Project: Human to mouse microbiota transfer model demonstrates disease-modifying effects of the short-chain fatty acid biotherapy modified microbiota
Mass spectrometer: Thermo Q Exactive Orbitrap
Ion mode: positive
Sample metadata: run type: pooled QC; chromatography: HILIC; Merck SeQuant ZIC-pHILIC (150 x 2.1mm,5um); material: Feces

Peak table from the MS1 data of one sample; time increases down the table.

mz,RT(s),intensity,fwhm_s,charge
374.8580,553,2.1e5,40,-
488.2368,554,1.7e5,16,-
296.0524,554,1.7e5,66,-
150.1129,555,1.5e6,23,1
218.1394,555,1.4e6,12,1
254.1868,555,3.3e5,116,-
340.8819,556,3.6e5,73,-
209.1036,556,2.5e5,19,-
292.9091,556,2.3e5,74,-
212.1300,556,2.0e5,8,-
444.2471,556,1.9e5,16,-
380.8761,556,1.9e5,53,-
340.3296,556,1.4e5,9,-
212.0622,557,2.2e5,9,-
326.1829,557,1.7e5,22,-
137.0596,557,1.6e5,12,-
130.1639,557,1.5e5,9,-
202.9224,558,4.6e5,80,-
212.0559,558,1.9e5,7,-
318.1451,559,5.9e5,15,1
375.2398,559,5.2e5,57,-
89.0711,559,3.0e5,101,-
400.2196,560,4.4e5,30,-
144.0660,560,4.1e5,38,-
526.8842,560,2.6e5,53,-
137.0462,560,2.1e5,15,-
269.1251,561,2.6e5,10,-
137.9842,561,1.8e5,94,-
277.1279,561,1.4e5,19,-
355.2236,562,3.6e5,51,-
200.2017,562,2.4e5,55,-
161.0921,562,2.3e5,14,-
102.0551,562,1.4e5,27,-
423.2354,563,3.0e5,13,-
175.1083,564,1.2e6,20,-
213.1786,564,1.5e5,19,-
162.0767,565,1.3e6,30,-
326.1464,565,1.7e5,25,-
340.3034,566,2.6e5,12,-
396.2193,566,1.5e5,11,-
146.0816,567,6.0e5,137,-
268.8937,567,3.9e5,90,-
279.1596,567,2.7e5,130,-
308.8862,567,2.0e5,55,-
278.2123,567,1.6e5,28,-
312.1924,568,1.4e6,27,1
186.9448,568,3.0e5,85,-
212.0624,569,3.0e5,23,-
252.9289,569,2.2e5,70,-
340.1921,569,1.7e5,6,-
402.8836,571,2.3e5,32,-
464.8835,571,1.9e5,34,-
561.7416,571,1.8e5,18,-
340.1809,571,1.7e5,9,-
296.9188,572,4.4e5,59,-
330.0607,572,2.7e5,14,-
380.9015,573,3.1e5,50,-
156.0660,573,2.6e5,23,-
187.1084,573,1.5e5,33,-
350.2682,573,1.5e5,21,-
274.9109,574,6.6e5,55,-
226.9371,574,2.3e5,47,-
213.1785,574,2.1e5,19,-
166.0727,574,1.8e5,13,-
413.7914,574,1.5e5,14,-
550.2514,575,4.5e5,15,2
114.0665,575,3.3e5,14,-
212.9364,575,1.8e5,21,-
144.9279,576,6.1e5,127,-
286.6785,576,2.5e5,18,-
100.1124,576,2.3e5,45,-
571.7310,576,1.7e5,15,-
362.0865,577,3.9e5,15,-
549.7493,578,8.4e5,17,1
560.7401,578,8.4e5,17,2
148.0609,578,3.4e5,26,-
212.0566,578,2.7e5,18,-
340.2172,578,2.7e5,24,-
349.2652,580,1.2e6,45,-
276.1449,580,8.8e5,25,1
286.1769,580,6.9e5,15,-
205.1191,580,4.3e5,24,-
120.9726,580,1.9e5,54,-
456.3531,580,1.5e5,46,-
192.1246,581,3.2e5,13,-
145.9859,581,2.6e5,39,-
472.3788,581,1.6e5,63,-
158.1181,581,1.6e5,32,-
262.1656,581,1.4e5,6,-
318.9005,582,4.3e5,83,-
343.3077,582,2.6e5,18,-
258.1342,582,1.5e5,23,-
212.0789,583,3.0e5,13,-
347.1246,583,2.7e5,15,-
245.1141,583,2.2e5,19,-
300.7068,583,1.5e5,7,-
812.6117,584,1.5e5,30,-
212.0336,584,1.5e5,48,-
88.0758,585,2.3e5,36,-
241.1337,585,1.9e5,13,-
343.1549,585,1.6e5,29,-
342.2668,585,1.5e5,9,-
253.1209,586,9.8e5,12,-
139.0183,586,8.6e5,89,-
162.9296,586,3.9e5,91,-
474.2206,586,2.0e5,14,-
190.1082,587,9.2e5,135,-
90.0915,587,2.3e5,29,-
237.1966,587,1.6e5,30,-
206.1656,587,1.6e5,7,-
189.1798,587,1.5e5,4,-
100.0394,587,1.5e5,5,-
241.0809,588,9.3e5,16,-
240.6326,588,7.8e5,14,-
268.1276,588,2.0e5,20,-
128.9489,588,1.9e5,5,-
210.1971,588,1.7e5,20,-
183.0771,588,1.6e5,7,-
288.0938,588,1.9e5,10,-
379.2386,588,1.8e5,9,-
106.9718,588,1.7e5,66,-
166.1091,589,4.2e5,7,-
322.1070,589,2.0e5,6,-
208.1340,589,1.8e5,39,-
443.1945,589,1.6e5,9,-
235.0816,590,9.5e5,27,-
363.1664,590,5.3e5,8,-
147.1690,590,2.4e5,17,-
122.0067,590,2.3e5,7,-
111.0556,590,2.0e5,26,-
285.1203,591,5.5e5,16,-
201.0876,591,5.2e5,36,-
131.0495,591,5.1e5,10,-
461.1629,591,5.1e5,12,-
377.1746,591,4.5e5,9,-
236.0734,591,4.3e5,27,-
129.1390,591,3.3e5,57,-
174.0768,591,3.0e5,7,-
417.2446,591,2.6e5,8,-
207.1138,591,1.9e5,6,-
520.1769,591,1.7e5,6,-
381.1771,592,8.0e5,15,-
193.0956,592,4.3e5,16,-
225.1321,592,4.2e5,15,-
88.0758,592,3.8e5,8,-
194.0852,593,1.2e6,57,-
349.7671,593,6.6e5,33,-
210.0510,593,6.5e5,14,-
99.0917,593,5.5e5,6,-
628.2870,593,4.1e5,12,-
168.0773,593,3.1e5,5,-
180.0874,593,2.6e5,12,-
252.0484,593,2.4e5,6,-
103.0544,594,6.0e5,13,-
148.0973,594,4.0e5,72,-
209.1032,594,3.6e5,14,-
186.1245,594,3.5e5,19,-
373.2589,594,3.5e5,4,-
161.0966,594,2.9e5,26,-
220.1339,594,2.5e5,12,-
91.0544,594,1.8e5,8,-
329.1823,595,9.8e5,13,-
149.0601,595,6.1e5,11,-
166.1015,595,5.9e5,10,-
118.0654,595,5.7e5,13,-
323.0628,596,1.1e6,17,-
188.0687,596,8.6e5,9,-
299.0447,596,7.0e5,7,-
199.2175,596,4.0e5,14,-
191.0928,596,3.7e5,12,-
277.1999,597,7.1e5,6,-
166.0633,598,4.0e5,8,-
255.1095,599,1.1e6,15,-
239.1992,599,9.3e5,7,-
214.1007,599,7.5e5,29,-
217.1186,599,3.1e5,20,-
188.1764,600,9.7e5,74,-
88.0750,600,9.3e5,12,-
249.1090,600,6.6e5,15,-
145.1340,601,1.1e6,13,-
159.1497,604,1.3e6,16,-
243.1059,604,8.3e5,5,-
409.2123,605,1.1e6,11,-
88.0756,607,1.5e6,13,-
395.2166,607,6.8e5,10,-
131.1182,608,1.2e6,29,-
239.1655,611,1.5e6,12,-
108.3758,613,1.3e6,17,-
97.9915,613,1.0e6,84,-
138.0438,615,1.2e6,15,-
241.1539,616,9.3e5,5,-
213.1240,617,1.4e6,18,-
964.8956,617,1.3e6,5,-
256.1333,620,1.5e6,18,-
118.0864,620,9.2e5,7,-
857.3374,623,1.4e6,5,-
452.1921,624,1.5e6,30,-
499.2259,625,1.5e6,5,-
123.0406,625,1.5e6,94,-
979.3800,630,1.4e6,9,-
92.0423,635,1.5e6,30,-
243.1055,644,7.8e5,7,-
803.2318,647,1.5e6,4,-
387.2495,649,1.2e6,854,-
762.5958,649,5.7e5,28,-
284.0737,650,5.8e5,7,-
112.0872,650,4.9e5,85,-
200.2016,650,3.9e5,11,-
190.1082,651,7.8e5,33,-
389.0347,651,5.8e5,8,-
323.0632,652,1.5e6,12,-
320.1342,652,7.0e5,7,-
236.0732,652,5.8e5,35,-
262.1294,652,4.1e5,7,-
397.2081,652,3.0e5,19,-
193.0955,652,3.0e5,6,-
782.5686,653,4.6e5,6,-
280.1395,654,1.2e6,15,1
102.0916,654,4.2e5,80,-
222.1495,654,3.1e5,7,-
538.2909,654,3.0e5,8,-
205.0827,655,1.1e6,13,-
194.0853,655,1.0e6,37,-
307.0444,655,7.4e5,13,-
227.0646,655,3.9e5,7,-
92.0426,655,1.7e5,10,-
212.0635,656,5.2e5,10,-
114.0552,656,2.0e5,31,-
132.0655,656,1.9e5,29,-
235.0810,657,1.1e6,38,-
289.6603,657,6.3e5,13,-
815.6990,657,6.2e5,31,1
808.5846,657,1.8e5,21,-
212.0546,658,3.1e5,16,-
187.0723,658,2.8e5,11,-
128.9489,658,2.3e5,12,-
206.1659,658,2.2e5,23,-
90.0915,658,2.1e5,98,-
170.0430,659,7.3e5,12,-
132.1125,659,6.6e5,12,-
251.0695,659,2.3e5,15,-
192.5984,659,2.2e5,12,-
790.6245,659,1.8e5,24,-
157.1705,659,1.5e5,9,-
132.0831,660,5.9e5,6,-
813.6855,660,5.6e5,66,-
463.2201,660,4.9e5,12,-
537.7893,660,3.5e5,15,-
212.1393,660,3.0e5,14,-
387.9952,660,2.6e5,13,-
212.0149,660,2.0e5,10,-
297.1449,660,2.0e5,9,-
511.7628,661,8.4e5,10,2
132.1142,661,5.1e5,16,-
212.1233,661,4.7e5,8,-
245.1865,661,4.4e5,61,-
396.7064,661,4.4e5,16,-
406.1707,661,3.2e5,10,-
176.0663,661,2.8e5,12,-
118.0952,661,2.5e5,5,-
132.1412,661,2.1e5,14,-
785.5898,661,2.0e5,12,-
216.0589,662,7.9e5,13,-
132.0887,662,5.4e5,9,-
192.0250,662,2.3e5,12,-
132.0614,662,2.2e5,14,-
131.0537,662,1.5e5,12,-
133.0999,663,4.1e5,11,-
88.0759,663,3.1e5,22,-
173.1291,663,2.8e5,15,-
759.5735,663,2.7e5,41,-
746.5697,663,2.1e5,28,-
110.0715,663,1.7e5,13,-
343.1901,664,7.8e5,14,-
789.6203,664,6.9e5,38,-
282.0311,664,3.9e5,11,-
462.3514,664,2.8e5,9,-
119.0836,664,1.8e5,9,-
118.1012,665,2.5e5,12,-
352.2542,665,2.4e5,21,-
322.6850,665,2.2e5,16,-
154.0848,665,1.9e5,12,-
118.0704,665,1.9e5,9,-
445.1652,665,1.8e5,5,-
343.2348,665,1.6e5,14,-
761.5890,666,1.0e6,67,-
212.1320,666,6.0e5,19,-
355.2231,666,2.7e5,20,-
704.5782,666,2.3e5,20,-
285.1684,666,2.1e5,10,-
220.1342,666,2.0e5,23,-
214.0832,666,1.9e5,15,-
256.0596,666,1.8e5,29,-
392.2878,666,1.5e5,18,-
161.0922,667,1.4e6,12,-
644.3635,667,6.1e5,15,1
516.2445,667,4.6e5,13,2
735.5740,667,2.7e5,34,-
271.1440,667,2.5e5,23,-
252.0485,667,1.9e5,14,-
638.5725,667,1.8e5,22,-
254.1028,667,1.5e5,14,-
89.1075,667,1.4e5,21,-
247.1295,667,4.4e5,15,-
787.6045,668,3.8e5,40,-
236.1259,668,2.0e5,7,-
786.1645,668,1.8e5,10,-
787.6693,668,1.8e5,28,-
212.0116,668,1.5e5,9,-
276.1021,669,2.3e5,17,-
377.1549,669,1.6e5,9,-
405.1996,670,2.8e5,26,-
184.0724,670,2.2e5,12,-
105.9540,670,1.6e5,14,-
144.9769,670,1.5e5,9,-
320.1647,670,1.4e5,7,-
355.1732,671,1.3e6,14,1
292.8772,671,1.8e5,16,-
456.3520,671,1.6e5,10,-
185.1292,671,1.5e5,9,-
139.0506,672,9.0e5,34,-
359.2295,672,6.0e5,16,1
412.1839,672,5.8e5,13,1
358.8803,672,2.0e5,14,-
612.5561,673,1.7e5,8,-
440.8302,673,1.4e5,7,-
486.8669,673,1.4e5,9,-
157.1089,673,1.4e5,10,-
199.0721,674,1.9e5,13,-
702.4963,674,1.6e5,17,-
233.9155,675,1.9e5,26,-
128.0710,676,8.4e5,41,-
413.7913,676,1.8e5,14,-
131.1183,676,1.6e5,21,-
174.0768,676,1.5e5,10,-
191.1035,677,8.5e5,18,-
212.0571,677,6.1e5,11,-
340.1818,677,2.4e5,12,-
235.0931,678,7.6e5,14,-
356.2801,678,3.9e5,191,-
257.0752,678,2.7e5,16,-
235.9132,678,1.7e5,10,-
152.1132,678,1.7e5,21,-
294.2188,678,1.7e5,14,-
284.1610,679,2.8e5,28,-
173.0426,679,2.7e5,20,-
229.1815,679,1.8e5,16,-
632.8495,680,2.2e5,14,-
548.8664,680,2.0e5,13,-
225.1968,680,1.9e5,16,-
372.2498,680,1.7e5,7,-
327.1670,681,1.1e6,14,-
439.1833,681,9.5e5,13,-
212.0623,681,4.7e5,8,-
343.3074,681,3.1e5,42,-
135.0280,681,2.9e5,12,-
157.0978,681,2.3e5,13,-
340.3160,681,2.0e5,12,-
464.8452,681,1.7e5,17,-
194.0232,681,1.4e5,9,-
104.0530,682,8.9e5,14,-
174.1132,682,7.7e5,15,-
431.1777,682,3.4e5,11,-
340.3033,682,2.8e5,8,-
172.0972,682,2.1e5,9,-
100.1122,682,2.0e5,11,-
464.8828,682,1.9e5,17,-
102.0552,682,1.5e5,13,-
340.1923,683,2.5e5,8,-
158.0817,683,2.0e5,33,-
195.1020,683,1.8e5,18,-
461.1653,683,1.8e5,11,-
161.0967,684,2.8e5,29,-
89.1075,684,1.9e5,26,-
142.1229,684,1.7e5,21,-
453.4104,684,1.7e5,23,-
152.0711,684,1.4e5,22,-
193.1345,684,1.4e5,19,-
144.9279,685,5.3e5,164,-
250.1191,685,3.6e5,149,-
120.0658,685,2.2e5,8,-
151.0970,685,1.6e5,13,-
268.1043,685,1.4e5,23,-
187.1310,686,9.7e5,6,-
284.1361,686,3.0e5,19,-
373.2587,686,2.0e5,26,-
184.9207,686,2.0e5,19,-
313.1765,686,1.8e5,68,-
162.1131,686,1.3e6,14,-
231.0983,686,3.3e5,16,-
231.0728,686,2.1e5,10,-
212.0333,686,2.0e5,29,-
244.1302,686,1.8e5,16,-
302.5655,686,1.7e5,18,-
257.1253,687,3.5e5,19,-
177.1282,687,2.3e5,16,-
234.1846,687,1.6e5,24,-
187.0853,688,1.2e6,11,-
187.0754,688,8.4e5,5,-
187.0410,688,4.4e5,10,-
